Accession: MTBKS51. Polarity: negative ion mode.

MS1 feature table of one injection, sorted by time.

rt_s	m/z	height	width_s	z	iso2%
1004	745.465	4.6e1	6	-	-
1004	656.502	4.5e1	11	-	-
1004	682.515	3.8e1	15	-	-
1004	859.603	3.0e1	4	-	-
1004	996.766	2.9e1	6	-	-
1004	1137.861	6.1e1	3	1	-
1004	919.694	5.3e1	7	-	-
1004	798.597	3.4e1	6	-	-
1004	884.679	2.4e1	6	-	-
1004	125.903	1.5e1	5	-	-
1005	929.715	6.7e1	4	-	-
1005	698.500	6.7e1	6	-	-
1005	904.695	5.9e1	6	-	-
1005	713.509	4.3e1	3	-	-
1005	913.667	3.9e1	3	-	-
1005	201.864	3.3e1	5	-	-
1005	1352.022	3.0e1	4	-	-
1005	1170.817	2.1e1	3	-	-
1005	929.698	7.6e1	10	1	-
1005	1007.737	5.1e1	4	-	-
1005	1129.831	2.8e1	5	-	-
1005	1056.756	2.7e1	3	-	-
1005	1169.832	2.0e1	7	-	-
1006	997.793	3.7e1	3	-	-
1006	614.455	3.5e1	6	-	-
1006	1118.828	3.4e1	4	-	-
1006	886.669	2.7e1	4	-	-
1006	1176.811	2.5e1	5	-	-
1006	1077.785	5.8e1	3	1	-
1006	199.853	5.0e1	8	-	-
1006	1067.785	3.0e1	7	-	-
1007	832.622	4.6e1	4	-	-
1007	293.182	3.6e1	11	-	-
1007	424.344	3.6e1	5	-	-
1007	125.935	2.3e1	2	-	-
1007	798.575	2.2e1	4	-	-
1007	978.665	2.1e1	3	-	-
1007	1130.839	1.9e1	4	-	-
1007	1149.846	6.8e1	7	1	-
1008	1057.790	4.2e1	8	-	-
